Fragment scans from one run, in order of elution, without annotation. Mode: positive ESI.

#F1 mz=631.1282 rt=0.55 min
175.0204 100
193.0284 35
204.1051 12
211.0020 12
216.0493 9
240.0871 13
258.9131 9
327.0550 56
525.0488 9
557.9689 9

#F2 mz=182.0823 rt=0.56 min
103.0371 10
113.9595 7
119.0520 17
123.0423 21
136.0742 95
137.0775 9
141.9582 9
147.0425 15
165.0531 100
182.0798 79

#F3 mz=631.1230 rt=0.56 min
109.0994 7
144.0349 7
175.0196 100
176.0173 11
243.1258 7
303.0476 8
327.0516 39
371.0547 8
400.0585 8
445.0887 8

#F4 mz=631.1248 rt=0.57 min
174.8971 5
175.0198 100
193.0341 5
203.0869 5
327.0566 31
328.0693 12
390.9600 6
470.0511 5
476.0025 5
480.5487 5

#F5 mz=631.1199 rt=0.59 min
175.0214 100
193.0317 10
327.0543 92
328.0520 10
338.0717 11
373.4190 9
435.0602 9
484.2002 11
495.0422 12
530.0168 9

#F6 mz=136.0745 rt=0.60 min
91.0520 7
107.0821 9
136.0731 100

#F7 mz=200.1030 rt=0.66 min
130.0238 6
154.0952 9
176.9740 5
179.0222 8
181.0561 8
182.0931 13
182.9525 5
183.0677 5
184.0947 30
200.1016 100

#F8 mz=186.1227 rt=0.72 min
91.0589 61
99.9672 38
114.9558 53
119.9726 41
127.0433 67
128.0689 47
140.0689 100
141.1060 53
149.0427 41
186.1210 100

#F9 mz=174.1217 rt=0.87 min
106.9406 24
119.0479 33
125.0711 24
126.9720 22
151.9367 24
174.1201 100

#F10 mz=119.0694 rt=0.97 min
116.9723 100
119.0728 84

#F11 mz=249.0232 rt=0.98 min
94.0636 6
151.0309 6
177.0426 8
203.0191 24
204.0250 11
206.9742 8
221.0323 100
239.0457 43
240.0511 6
249.0261 22

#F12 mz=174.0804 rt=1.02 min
84.9594 18
128.0683 33
130.0628 35
134.0703 22
135.0080 39
162.0087 23
174.0790 100

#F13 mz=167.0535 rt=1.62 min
84.9591 45
87.0422 8
102.9706 8
108.0106 8
120.0792 12
124.0876 16
125.9792 11
130.9645 6
143.9969 8
167.0556 100

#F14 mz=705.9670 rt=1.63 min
211.0179 10
213.0519 10
373.9570 11
397.0132 12
434.8904 12
518.0086 8
535.8761 9
602.0306 11
644.0152 100
685.9843 13

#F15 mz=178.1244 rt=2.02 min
115.9674 7
119.0480 13
132.0007 5
136.9240 5
136.9481 8
140.9788 7
145.9450 5
152.9520 6
158.9634 14
178.1222 100

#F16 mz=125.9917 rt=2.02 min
84.9585 100
85.9589 6
97.0004 6
102.9658 6
116.9731 5

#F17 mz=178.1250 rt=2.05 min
91.0537 30
119.0458 100
119.0766 24
122.9469 20
128.9359 32
142.9652 29
148.9722 25
155.9727 22

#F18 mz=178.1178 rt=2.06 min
84.9581 42
91.0537 100
119.0499 94
122.0152 54
130.9625 38
131.0003 50
158.9564 46
159.9186 70
159.9459 48
161.1291 46

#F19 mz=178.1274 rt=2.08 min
84.9613 33
91.0534 37
119.0493 100
128.9868 37
133.0636 31
133.0942 33
158.9673 71
176.0314 29

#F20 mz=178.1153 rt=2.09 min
83.0864 62
84.9591 57
91.0441 55
116.0669 71
119.0489 100
123.0322 83
137.9643 57
153.9364 52
158.9618 57
160.1282 55

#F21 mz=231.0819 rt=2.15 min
85.0257 14
110.0634 14
114.0933 8
148.0686 8
162.0082 8
169.0152 6
185.1255 8
189.1066 9
202.0181 13
231.0823 100

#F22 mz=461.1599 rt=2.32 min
144.0562 11
199.1023 12
231.0855 12
236.0945 12
253.0651 100
274.1214 11
312.9696 13
404.2887 15
455.2163 12
458.2102 11

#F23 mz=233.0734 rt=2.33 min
117.0139 23
130.0535 13
141.0831 16
163.0301 18
171.0257 19
173.0846 25
192.1249 20
214.9879 36
231.0824 100

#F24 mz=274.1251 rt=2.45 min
116.0643 10
117.0713 11
153.0963 13
177.0709 9
212.0831 11
227.1352 10
242.1500 9
246.1180 11
255.0638 9
274.1211 100

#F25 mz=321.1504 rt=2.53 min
136.0714 9
163.8828 4
164.0701 15
182.0794 20
207.9078 4
217.1018 5
303.1424 51
304.1411 5
319.1380 32
321.1502 100

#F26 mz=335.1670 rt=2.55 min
118.0889 9
144.0847 7
206.0789 8
227.2064 8
274.0945 8
304.0636 6
315.1317 7
317.1201 14
333.1144 32
335.1669 100

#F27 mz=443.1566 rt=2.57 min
207.0568 9
233.0653 11
349.1850 77
363.1686 9
365.1531 10
379.1967 23
384.0840 9
420.0562 9
441.1580 13
443.1521 100

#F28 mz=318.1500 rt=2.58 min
93.0702 58
110.0980 76
133.0928 65
138.0840 60
216.1200 84
256.1584 60
279.0946 71
287.1350 58
316.1238 58
316.2178 100

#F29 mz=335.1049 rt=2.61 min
145.0147 6
189.0444 8
207.0509 9
233.0645 12
251.0770 6
265.0937 5
275.1110 12
277.0955 10
333.1147 92
335.1047 100

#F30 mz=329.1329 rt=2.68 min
89.0589 26
133.0821 20
177.1092 10
211.0701 8
279.0960 58
280.0925 10
299.1252 13
311.1194 9
327.2014 21
329.1345 100

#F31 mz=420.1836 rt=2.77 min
166.0387 2
177.1135 2
218.0444 2
245.1187 2
316.8474 2
355.0970 2
362.1816 12
376.1629 3
405.1756 2
420.1837 100

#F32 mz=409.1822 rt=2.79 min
87.0413 1
205.0893 2
235.0793 1
285.1664 1
319.1454 2
349.1787 5
391.1914 3
407.1876 39
407.3003 1
409.1825 100

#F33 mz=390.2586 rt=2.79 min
89.0588 35
133.0846 38
177.1109 18
221.1371 5
283.1747 3
371.2266 100
372.2308 20
373.2321 4
388.2531 17

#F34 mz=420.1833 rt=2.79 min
180.0588 6
181.0574 5
184.1098 5
283.1001 5
339.6954 7
342.4092 5
362.1856 6
373.2320 8
418.2405 6
420.1843 100

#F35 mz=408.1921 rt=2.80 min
349.1824 58
350.1867 10
408.1910 100

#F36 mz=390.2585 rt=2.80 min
89.0589 34
133.0845 37
177.1098 19
221.1378 4
283.1733 4
327.2001 4
371.2262 100
372.2297 22
373.2317 4
388.2536 16

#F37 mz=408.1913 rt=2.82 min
349.1825 49
350.1866 9
408.1918 100

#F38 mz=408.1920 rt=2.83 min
349.1819 59
350.1864 12
408.1913 100

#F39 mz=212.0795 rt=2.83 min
117.0374 4
139.0508 7
160.9058 3
161.0633 20
168.0572 3
174.0705 4
181.0616 3
183.0768 24
190.0646 5
212.0781 100

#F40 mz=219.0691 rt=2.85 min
115.0058 4
139.0528 7
146.0398 12
155.0456 6
161.0622 6
168.0537 18
181.0624 5
190.0669 33
191.0666 4
219.0694 100

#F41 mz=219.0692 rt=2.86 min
139.0522 18
146.0420 7
148.0551 5
155.0439 9
159.0506 6
168.0528 33
181.0586 8
190.0671 21
196.0664 5
219.0692 100

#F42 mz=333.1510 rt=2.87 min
123.1212 5
160.0568 5
202.0645 6
219.0699 5
247.0558 7
258.1918 5
275.1411 6
317.1690 5
331.2208 5
333.1508 100

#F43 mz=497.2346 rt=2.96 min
249.1174 2
257.1166 1
267.1204 5
437.2352 9
438.2361 4
439.1288 2
495.1576 1
495.2397 44
497.2357 100

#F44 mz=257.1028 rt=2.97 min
138.0317 30
147.0375 43
160.0436 32
160.9863 24
189.0423 23
204.0690 24
205.0142 43
227.1007 23
235.0928 23
257.1045 100

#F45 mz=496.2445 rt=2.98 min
437.2358 47
438.2378 9
496.2444 100

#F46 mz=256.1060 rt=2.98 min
139.0522 12
152.0603 8
161.0638 21
183.0770 23
189.0425 8
196.0847 8
205.0900 25
227.1021 19
233.0692 8
256.1067 100

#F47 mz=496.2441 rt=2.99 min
437.2354 58
438.2396 10
439.2423 2
496.2441 100

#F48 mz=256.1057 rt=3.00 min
139.0504 13
159.0465 6
161.0630 18
168.0545 10
183.0775 12
205.0910 18
227.1046 16
233.0695 8
251.0789 6
256.1066 100

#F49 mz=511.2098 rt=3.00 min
393.2092 5
451.2142 15
509.2205 100
511.2151 11

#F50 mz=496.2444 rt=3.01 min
437.2351 57
438.2386 9
439.2408 2
496.2444 100

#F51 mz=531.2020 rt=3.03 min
103.0385 4
223.0785 5
473.1961 36
474.2078 5
511.1854 3
527.2961 4
528.1817 4
528.2992 32
529.2099 4
531.2018 100

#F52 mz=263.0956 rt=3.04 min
139.0515 9
145.0136 9
146.0405 18
161.0633 14
168.0552 28
183.0771 9
203.0699 8
212.0823 21
225.0862 10
263.0960 100

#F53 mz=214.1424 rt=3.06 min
83.0846 12
126.0890 100
127.0871 4
138.1290 3
143.9984 6
149.1360 7
196.1028 3
196.1291 18
197.1079 3
214.1442 65

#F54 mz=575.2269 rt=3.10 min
517.2212 27
518.2261 4
555.2240 7
571.3217 5
572.2142 5
572.2683 3
572.3234 18
573.1964 4
573.3235 3
575.2297 100

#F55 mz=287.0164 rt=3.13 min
92.0488 20
108.0423 27
130.0138 5
132.0146 5
156.0098 100
157.0135 18
158.0029 7
285.0216 14
285.1046 11
287.0172 30

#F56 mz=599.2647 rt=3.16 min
481.2617 6
539.2676 16
540.2697 5
597.2729 100
599.2696 15

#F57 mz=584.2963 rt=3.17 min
525.2883 51
526.2915 13
527.2936 3
584.2959 100

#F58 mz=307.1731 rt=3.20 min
89.0582 100
133.0835 43
144.0762 75
146.0405 35
168.0558 35
181.0577 37
183.0769 53
190.0661 36
225.0873 38
247.0981 75

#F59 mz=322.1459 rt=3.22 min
146.0400 11
159.0484 11
161.0652 5
168.0543 15
181.0622 14
203.0743 6
227.1045 5
233.0694 5
271.1297 6
322.1463 100

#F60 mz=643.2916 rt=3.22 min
169.0916 1
233.0672 2
251.0823 3
255.1167 1
277.0911 1
325.1512 1
585.2870 1
641.2464 1
641.3080 2
643.2922 100

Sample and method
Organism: Homo sapiens
Acquired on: maXis
Study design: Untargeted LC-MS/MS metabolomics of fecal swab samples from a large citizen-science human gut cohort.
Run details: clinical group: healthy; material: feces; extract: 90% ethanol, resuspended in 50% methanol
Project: AmericanGut3K dataset
Accession: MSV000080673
